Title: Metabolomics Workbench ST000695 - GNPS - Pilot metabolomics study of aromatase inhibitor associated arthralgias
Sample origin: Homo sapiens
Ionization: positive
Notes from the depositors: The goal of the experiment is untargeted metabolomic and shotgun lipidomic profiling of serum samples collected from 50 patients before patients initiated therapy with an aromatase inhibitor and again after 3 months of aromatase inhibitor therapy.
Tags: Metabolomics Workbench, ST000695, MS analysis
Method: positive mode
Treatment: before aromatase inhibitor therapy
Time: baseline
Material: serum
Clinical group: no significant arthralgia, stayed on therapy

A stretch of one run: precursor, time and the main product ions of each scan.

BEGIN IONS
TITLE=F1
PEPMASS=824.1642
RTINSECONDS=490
184.0739 133
640.5989 691
641.6027 271
764.5934 999
765.5953 508
END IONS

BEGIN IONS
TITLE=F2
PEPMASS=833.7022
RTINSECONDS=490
184.0722 136
361.2759 6
600.5873 5
640.6065 11
650.5236 18
650.5771 29
654.6445 9
671.6385 9
764.5880 6
765.5873 6
774.4958 9
774.5317 6
774.5649 19
774.6031 6
775.6119 16
775.6353 9
816.6951 8
833.7031 999
END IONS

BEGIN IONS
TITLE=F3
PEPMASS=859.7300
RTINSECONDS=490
184.0737 186
801.6831 999
859.7361 233
END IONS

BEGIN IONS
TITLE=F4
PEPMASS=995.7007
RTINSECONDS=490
184.0744 115
801.6840 999
END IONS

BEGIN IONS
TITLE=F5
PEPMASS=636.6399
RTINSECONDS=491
59.0638 142
195.0343 22
264.2723 67
282.2799 21
311.2852 22
313.2696 22
337.2737 74
339.2869 118
472.9530 15
578.5880 30
601.5225 212
618.5956 56
618.6149 70
618.6351 43
619.5272 27
619.5821 63
631.5306 18
636.6359 999
END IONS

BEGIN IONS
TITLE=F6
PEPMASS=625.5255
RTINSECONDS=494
59.0630 183
195.0348 63
207.0348 40
221.0862 112
222.0841 60
237.0838 154
282.0519 55
295.1072 75
296.1019 48
324.3233 43
370.1209 91
389.3365 33
431.1109 63
584.4308 46
590.5256 42
607.6184 35
608.2101 86
625.5262 999
END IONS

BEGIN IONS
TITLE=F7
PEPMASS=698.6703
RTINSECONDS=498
59.0630 45
295.2264 121
367.3440 40
369.3513 999
551.4946 39
663.5679 200
681.5812 36
698.6660 452
END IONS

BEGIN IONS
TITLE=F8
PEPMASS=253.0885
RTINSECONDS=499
59.0636 412
116.9684 648
134.9795 48
195.0368 999
253.0896 94
END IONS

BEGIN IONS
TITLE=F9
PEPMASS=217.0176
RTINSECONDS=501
55.0614 18
83.0480 30
98.9754 21
111.0438 29
113.0603 6
115.9580 9
115.9690 6
130.9054 12
133.9753 23
148.9669 6
155.0699 112
157.9701 7
173.0806 56
174.9694 10
175.9799 18
175.9883 32
199.0987 15
217.0182 999
END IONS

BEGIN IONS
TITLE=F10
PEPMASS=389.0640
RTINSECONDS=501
116.9682 279
134.9790 47
195.0359 999
371.0540 211
389.0637 68
END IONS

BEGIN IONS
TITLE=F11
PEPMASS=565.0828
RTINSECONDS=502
195.0339 241
268.9479 67
329.0059 200
353.0412 31
371.0518 999
565.0817 100
END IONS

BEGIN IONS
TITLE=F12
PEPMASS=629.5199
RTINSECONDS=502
59.0631 123
95.0897 67
355.2812 607
356.2911 834
383.3153 304
383.3369 80
384.3239 823
411.3484 194
412.3503 551
467.3947 118
468.4080 207
468.4184 59
495.4582 91
496.4357 91
496.4523 244
524.4772 999
594.5627 355
629.5130 884
END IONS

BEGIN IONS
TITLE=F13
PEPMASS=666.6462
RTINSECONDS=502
59.0637 60
81.0687 7
263.2567 24
264.2663 21
282.2810 10
311.2814 25
311.2943 126
337.2589 7
337.2743 21
369.3315 45
369.3513 47
560.5765 13
630.6386 14
631.5575 203
648.6259 179
649.5575 29
666.6424 999
END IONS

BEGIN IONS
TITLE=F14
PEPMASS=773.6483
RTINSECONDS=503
184.0741 94
264.2695 43
614.6224 195
632.6314 689
755.6325 76
773.6473 999
END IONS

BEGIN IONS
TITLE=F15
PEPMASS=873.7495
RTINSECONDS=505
184.0739 153
815.7007 999
873.7504 156
END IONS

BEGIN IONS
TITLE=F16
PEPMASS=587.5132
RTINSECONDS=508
59.0632 309
181.0870 15
195.0375 63
196.0395 11
314.2777 11
393.2986 28
531.3574 9
552.5062 70
570.3943 17
570.4368 17
570.4664 10
587.5149 999
END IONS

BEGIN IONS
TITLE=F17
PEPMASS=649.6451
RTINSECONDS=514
264.2690 253
265.2720 196
282.2793 34
601.6089 33
613.6085 107
631.6218 999
END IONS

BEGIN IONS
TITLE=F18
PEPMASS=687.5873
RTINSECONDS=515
59.0649 6
195.0350 25
319.2271 6
326.2451 19
369.3352 7
369.3556 97
493.3031 8
687.5809 999
END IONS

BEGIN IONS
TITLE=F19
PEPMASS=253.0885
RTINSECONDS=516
59.0637 455
116.9686 719
134.9803 55
195.0370 999
253.0922 100
END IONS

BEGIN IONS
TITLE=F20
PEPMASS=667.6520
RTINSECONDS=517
236.2397 53
264.2759 33
339.2837 112
340.2927 153
367.3149 117
368.3225 93
370.3391 33
604.6030 439
622.6171 140
632.5665 999
649.6331 49
650.5516 49
667.6444 115
END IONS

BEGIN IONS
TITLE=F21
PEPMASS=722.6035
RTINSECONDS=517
161.1355 56
259.2430 33
287.2732 47
301.2188 65
319.2277 73
369.3516 999
605.6160 31
687.5570 89
705.4920 69
705.5566 52
722.6117 432
END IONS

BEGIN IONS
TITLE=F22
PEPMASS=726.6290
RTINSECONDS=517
309.2828 15
369.3508 105
585.5171 14
611.5427 54
616.7786 14
644.6020 81
650.6248 7
691.4312 8
708.6884 77
726.6328 999
END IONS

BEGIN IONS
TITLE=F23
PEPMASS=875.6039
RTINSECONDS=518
59.0604 59
116.9655 63
152.9893 36
184.0760 101
195.0371 999
253.0847 100
760.5584 53
816.5432 83
816.5897 601
816.6364 110
816.7206 83
817.6748 110
817.7171 242
858.7571 57
872.8661 171
875.5986 781
END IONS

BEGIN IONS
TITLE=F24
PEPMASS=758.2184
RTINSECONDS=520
147.0649 15
149.0448 7
184.0734 140
207.0314 7
221.0830 36
225.0419 6
266.9980 10
281.0518 142
299.0627 11
326.9649 13
341.0181 65
355.0683 57
415.0380 59
429.0869 89
503.1052 113
741.1796 7
756.1271 8
758.2186 999
END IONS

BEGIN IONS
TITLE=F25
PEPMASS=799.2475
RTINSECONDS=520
59.0627 71
184.0742 108
217.0187 526
411.0463 999
587.0541 109
605.0779 286
799.2478 810
END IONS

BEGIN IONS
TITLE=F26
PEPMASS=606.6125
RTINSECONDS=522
247.2416 9
266.2842 270
284.2913 53
340.3590 113
412.0370 9
412.2720 9
571.5294 11
578.6683 78
588.6090 298
589.4641 27
589.5529 38
606.6188 999
END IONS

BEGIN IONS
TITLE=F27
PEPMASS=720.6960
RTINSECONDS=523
59.0632 77
184.0704 29
257.2313 16
335.2254 5
369.3513 77
383.3189 16
579.5298 120
621.6209 10
644.6370 15
657.6412 15
660.6215 21
662.6544 36
703.4563 27
703.5513 21
720.6939 999
END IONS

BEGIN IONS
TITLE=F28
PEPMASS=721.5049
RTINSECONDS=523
59.0631 102
184.0719 20
184.0772 10
370.3584 49
580.5269 79
580.5484 35
704.5853 29
721.5076 999
END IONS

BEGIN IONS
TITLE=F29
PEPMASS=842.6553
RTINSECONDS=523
116.9697 56
184.0728 715
185.0683 31
185.0821 41
195.0365 999
237.0791 40
630.6173 103
630.9917 129
648.6174 123
782.5718 69
783.5527 86
784.5558 82
784.5925 252
784.6391 58
824.7103 150
825.7072 50
END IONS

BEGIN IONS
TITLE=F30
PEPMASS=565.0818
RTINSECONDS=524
195.0362 225
310.9943 69
329.0083 135
371.0523 999
565.0862 94
END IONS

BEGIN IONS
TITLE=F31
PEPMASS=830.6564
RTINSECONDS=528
116.9690 54
184.0735 848
185.0777 112
195.0363 999
647.5070 31
812.7077 93
828.0726 34
END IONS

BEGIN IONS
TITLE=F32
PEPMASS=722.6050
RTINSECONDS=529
161.1347 32
175.1457 31
215.1836 35
259.2423 41
287.2717 36
301.2198 49
319.2263 38
369.3512 999
370.3601 32
687.5468 37
687.5842 87
703.5641 60
705.5005 233
722.6082 231
END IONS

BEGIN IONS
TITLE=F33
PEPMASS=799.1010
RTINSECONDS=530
217.0177 554
393.0411 31
411.0464 999
587.0612 42
605.0714 299
799.1064 186
END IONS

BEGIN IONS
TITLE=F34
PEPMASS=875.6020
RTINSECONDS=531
59.0631 22
116.9690 54
195.0368 619
196.0384 43
237.0820 25
411.0478 29
472.2289 28
605.0507 20
816.5911 58
840.6998 74
875.6058 999
END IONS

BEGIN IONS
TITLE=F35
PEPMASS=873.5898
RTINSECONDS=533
59.0610 33
116.9686 46
134.9750 26
184.0710 58
195.0357 701
253.0914 35
679.3585 26
711.6957 77
758.5427 27
814.5886 21
815.6823 60
815.7162 63
873.5955 999
END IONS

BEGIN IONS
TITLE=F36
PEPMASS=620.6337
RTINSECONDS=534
254.2791 12
266.2828 208
280.2996 23
284.2961 32
284.9631 10
354.3727 86
540.4583 28
555.2775 18
585.3884 18
585.5421 11
602.6185 201
602.6448 63
603.4025 7
603.5585 41
603.5983 47
620.6332 999
END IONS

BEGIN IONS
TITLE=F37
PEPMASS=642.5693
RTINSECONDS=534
341.3041 358
355.2840 114
607.5642 999
625.5831 41
END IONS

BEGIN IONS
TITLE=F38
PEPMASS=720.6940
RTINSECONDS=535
59.0614 34
147.1149 31
335.2225 136
369.3515 999
579.5350 267
644.6265 40
703.5653 159
720.6885 604
END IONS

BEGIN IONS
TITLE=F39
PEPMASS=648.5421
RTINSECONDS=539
149.1394 331
263.2363 176
264.2645 412
268.3003 178
369.3417 208
429.3866 375
442.2914 304
446.3641 153
473.4021 236
529.4587 583
588.2745 263
612.6129 269
613.5664 762
613.6040 582
613.6176 448
630.6083 221
630.6373 999
646.4860 368
END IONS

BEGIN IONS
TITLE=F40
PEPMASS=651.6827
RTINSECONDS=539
252.2691 35
264.2691 374
265.2725 289
282.2798 65
283.2831 46
603.6254 38
615.6252 161
633.6357 999
END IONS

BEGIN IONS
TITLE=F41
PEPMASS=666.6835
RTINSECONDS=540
59.0635 104
195.0385 19
264.2706 104
265.2740 97
282.2865 44
283.2958 23
311.3182 10
369.3527 61
615.6312 13
631.3952 14
631.5452 47
631.5778 20
648.6316 11
648.6458 33
648.6643 32
649.3060 23
649.5830 9
666.6850 999
END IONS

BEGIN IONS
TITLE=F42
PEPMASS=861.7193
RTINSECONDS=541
195.0384 178
253.0873 166
369.3485 312
411.0449 141
561.4327 192
562.4593 234
563.4683 482
564.4651 999
573.4854 291
574.4908 365
589.4807 619
590.4792 575
616.4958 288
801.5430 197
826.6926 383
826.7262 619
844.7028 286
844.7337 428
END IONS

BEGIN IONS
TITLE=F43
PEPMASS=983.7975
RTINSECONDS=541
289.2869 59
417.3789 44
429.3708 348
445.3669 786
463.3811 34
485.4128 29
503.4245 125
602.5176 42
789.5980 28
789.6261 93
789.7264 24
909.7105 70
909.7347 26
983.7922 999
END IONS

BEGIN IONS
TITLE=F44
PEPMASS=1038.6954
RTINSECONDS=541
116.9692 44
195.0357 509
371.0538 732
389.0648 999
844.6638 69
844.7117 30
985.7481 55
1021.8116 43
1021.8383 45
1038.7096 144
END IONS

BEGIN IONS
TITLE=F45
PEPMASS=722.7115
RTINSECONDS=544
59.0629 125
278.2838 9
319.2281 5
369.3515 67
370.3571 10
371.3598 7
579.3549 11
635.6525 9
646.6500 35
659.6528 13
664.6611 9
687.4743 9
687.6075 6
704.6890 32
705.4980 101
705.5778 8
720.4002 6
722.7098 999
END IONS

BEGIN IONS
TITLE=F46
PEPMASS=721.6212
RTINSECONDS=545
59.0634 115
161.1311 18
203.1811 10
264.2755 25
278.2876 52
335.2171 10
337.2745 10
369.3503 94
370.3581 115
397.2807 78
580.5258 30
580.5425 50
634.6542 45
658.6531 76
686.6076 33
704.5726 17
704.6480 57
721.6172 999
END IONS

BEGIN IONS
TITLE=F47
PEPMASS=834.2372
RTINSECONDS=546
184.0729 42
195.0305 21
221.0825 49
281.0512 42
282.0511 26
341.0185 60
355.0680 101
356.0714 73
357.0658 72
415.0439 24
417.0261 27
417.0396 24
431.0790 57
561.4507 55
651.5284 34
775.5009 37
817.6750 66
834.2358 999
END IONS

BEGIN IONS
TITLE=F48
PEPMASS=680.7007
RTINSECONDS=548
367.3362 112
369.3522 999
495.2678 73
551.3274 89
607.3897 92
645.5610 321
663.4512 305
680.7021 118
END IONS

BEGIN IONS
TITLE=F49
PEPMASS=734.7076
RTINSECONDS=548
184.0736 208
369.3531 153
435.3500 98
437.3611 247
439.3874 33
461.3597 268
463.3800 102
521.4532 39
547.4714 85
549.4861 60
575.5020 999
616.1833 39
699.5713 43
716.6339 36
716.6970 44
717.6066 40
734.7104 225
END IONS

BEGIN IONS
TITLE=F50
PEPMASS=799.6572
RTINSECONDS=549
59.0622 9
184.0734 164
195.0370 21
217.0172 62
411.0493 113
412.0513 53
605.0794 42
605.5441 11
606.0862 13
739.5889 19
740.4712 9
781.5244 9
781.6487 12
781.6940 12
781.7611 15
782.5880 13
782.6887 21
799.6663 999
END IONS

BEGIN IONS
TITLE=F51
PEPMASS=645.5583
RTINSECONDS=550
59.0644 32
147.1176 71
215.1753 31
253.0881 63
277.2152 82
367.3419 134
368.1719 60
369.3515 999
370.3639 65
645.5563 886
END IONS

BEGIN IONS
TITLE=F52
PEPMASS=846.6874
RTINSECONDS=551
116.9670 14
184.0728 109
195.0354 144
535.4930 11
575.4707 10
786.5683 12
787.4445 11
787.6235 9
788.6107 286
788.6719 17
829.5784 12
829.6818 14
829.7031 13
846.6908 999
END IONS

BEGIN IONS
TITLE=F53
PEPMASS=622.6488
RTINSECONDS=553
254.2830 27
264.2682 14
268.2994 178
282.3145 13
286.3120 42
354.3721 71
371.0584 19
564.5585 11
604.5969 13
604.6360 290
605.6082 47
605.6376 11
620.6681 28
622.6459 999
END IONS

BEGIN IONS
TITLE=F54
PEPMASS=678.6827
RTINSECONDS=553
264.2686 202
278.2801 144
293.2101 68
310.3092 47
361.3592 59
368.3977 55
369.3496 349
620.5134 110
642.6444 117
643.6315 145
660.6219 79
660.6599 999
660.6996 39
661.4492 45
661.4783 45
661.5552 155
661.6670 57
678.6761 704
END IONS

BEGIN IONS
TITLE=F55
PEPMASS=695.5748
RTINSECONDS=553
59.0607 34
327.2419 61
369.3550 376
381.3557 33
580.5370 999
632.6290 42
660.6129 43
677.6477 36
677.6744 87
END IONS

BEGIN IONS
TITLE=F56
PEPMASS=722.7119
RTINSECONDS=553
59.0633 127
184.0743 16
278.2739 20
339.2946 17
370.3526 17
423.3483 19
521.4346 19
549.4797 34
581.5519 18
646.6440 64
669.4642 31
687.4769 39
687.6028 31
704.6965 52
705.4869 67
705.5147 38
705.5732 28
722.7087 999
END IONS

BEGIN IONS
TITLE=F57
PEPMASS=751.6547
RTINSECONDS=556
59.0619 101
175.1720 33
365.1527 158
369.3564 24
370.3566 12
383.1638 55
383.1795 37
557.2950 59
710.3806 160
710.3946 67
710.4213 17
734.5165 68
751.6448 999
END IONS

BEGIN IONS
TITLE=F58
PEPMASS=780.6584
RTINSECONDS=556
184.0739 260
493.3484 134
521.4526 196
523.4679 146
549.4810 503
577.5164 609
597.4880 148
640.6263 753
641.6350 161
698.5885 118
718.5622 85
720.5687 128
721.4656 120
721.4867 290
745.6279 648
762.7439 105
763.6283 88
780.6559 999
END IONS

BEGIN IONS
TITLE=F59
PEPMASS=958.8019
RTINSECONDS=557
195.0372 33
301.2182 58
389.0716 43
429.3735 92
430.3823 67
431.3827 42
605.5500 115
623.5087 66
639.4931 88
641.5135 33
641.5332 67
680.6131 114
801.6474 41
823.6880 38
853.7515 34
898.6169 52
923.7610 129
958.8099 999
END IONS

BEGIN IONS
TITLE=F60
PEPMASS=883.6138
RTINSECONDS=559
184.0733 201
195.0363 999
571.4606 50
571.4805 142
572.4702 506
573.4772 235
573.5015 113
574.4890 492
600.5023 188
611.4617 54
623.4846 108
624.4801 49
624.5147 129
689.5845 80
848.6945 50
865.5918 76
866.6950 298
883.6198 775
END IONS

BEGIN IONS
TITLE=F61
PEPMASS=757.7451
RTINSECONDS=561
83.0858 11
100.1132 281
184.0738 78
195.0350 15
337.2443 100
338.2439 95
355.2491 28
356.2584 46
696.5943 12
697.5854 354
757.7408 999
END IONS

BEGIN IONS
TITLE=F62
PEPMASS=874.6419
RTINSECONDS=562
195.0363 82
217.0181 440
680.6176 999
857.7197 84
874.6492 975
END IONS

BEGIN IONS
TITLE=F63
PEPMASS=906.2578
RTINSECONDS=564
184.0744 10
221.0849 37
281.0516 39
295.1053 12
299.0656 11
341.0179 52
355.0717 125
369.1157 9
415.0354 11
429.0897 186
503.1043 16
578.5171 14
632.4942 12
870.7393 15
871.7509 10
889.2271 10
889.6994 14
906.2549 999
END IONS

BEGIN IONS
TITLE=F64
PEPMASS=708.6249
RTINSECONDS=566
273.2617 37
277.2137 48
295.2241 66
305.2467 34
367.3332 76
369.3496 999
370.3593 32
411.3659 47
667.2361 315
673.5917 283
690.6838 30
708.6210 852
END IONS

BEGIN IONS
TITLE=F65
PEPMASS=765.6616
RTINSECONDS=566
59.0626 49
369.3611 32
370.3594 17
465.3869 23
466.3947 32
467.3995 19
492.4050 26
493.4014 27
493.4323 23
508.4477 20
576.4971 21
577.5057 36
578.5221 22
624.5068 56
680.6218 207
689.5734 24
703.6030 59
765.6705 999
END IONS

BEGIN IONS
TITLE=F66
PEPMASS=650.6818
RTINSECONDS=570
264.2666 46
268.2978 36
282.2805 21
282.3153 131
296.3343 52
354.3773 10
368.3839 35
368.4024 12
382.4019 13
592.5994 16
597.5898 10
632.6225 79
632.6701 237
633.6041 10
633.6389 49
650.6807 999
END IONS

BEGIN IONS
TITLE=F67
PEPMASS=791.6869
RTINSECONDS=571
59.0623 68
184.0727 139
185.0749 22
341.2057 11
521.4602 28
546.4591 14
577.5213 37
578.5019 15
603.5161 15
604.5411 23
709.5269 25
709.5626 82
757.5546 76
773.5421 81
773.5626 62
774.6390 26
789.0507 26
791.6841 999
END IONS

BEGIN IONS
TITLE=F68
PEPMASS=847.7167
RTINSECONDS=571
59.0636 292
184.0776 447
185.0799 185
536.4578 314
587.5070 466
588.4769 219
588.5174 329
602.5361 167
675.5641 176
685.5448 969
703.5495 270
788.6353 254
789.6089 999
789.6673 191
801.6559 192
802.7633 901
802.7866 769
830.6769 196
END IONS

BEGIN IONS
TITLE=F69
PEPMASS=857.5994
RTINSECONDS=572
116.9683 39
152.9901 22
184.0710 30
195.0361 718
662.5597 25
762.4988 57
774.5480 32
792.5521 25
840.6672 68
857.5999 999
END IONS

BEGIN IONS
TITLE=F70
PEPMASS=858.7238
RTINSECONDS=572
184.0730 34
195.0356 129
196.0399 14
313.2718 11
547.4708 359
549.4874 335
573.4894 15
575.5020 77
585.4502 14
587.4695 14
599.5019 109
601.5231 20
627.5347 12
823.6718 15
841.6887 121
858.7203 999
END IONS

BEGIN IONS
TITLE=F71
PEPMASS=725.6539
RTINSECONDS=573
59.0626 626
59.0711 93
195.0372 234
325.3067 548
326.3091 384
468.4140 263
542.5149 602
552.4940 143
628.4951 229
666.4819 746
707.7123 999
707.7714 323
723.3365 818
END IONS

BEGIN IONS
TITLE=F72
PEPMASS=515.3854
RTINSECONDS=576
59.0646 202
195.0366 228
237.0808 316
239.0844 27
454.9695 110
454.9936 110
455.2209 147
498.4576 192
515.3839 999
END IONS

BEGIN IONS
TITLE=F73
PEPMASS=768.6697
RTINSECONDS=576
59.0624 106
151.0764 183
184.0744 680
189.1594 112
191.1086 178
338.3365 137
356.3482 115
369.2745 104
462.2549 116
469.4437 117
495.4278 301
522.4528 124
579.5258 228
607.5695 134
627.5390 509
733.5235 110
750.7292 999
751.6351 422
END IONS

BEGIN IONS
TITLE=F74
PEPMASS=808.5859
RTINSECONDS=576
59.0617 8
184.0739 62
509.4509 9
521.4608 10
523.4857 7
537.4734 8
549.4911 65
551.4935 22
551.5265 10
552.5435 11
577.5165 225
603.5304 14
625.4978 10
625.5173 37
625.5627 10
749.5142 54
791.6752 16
808.5800 999
END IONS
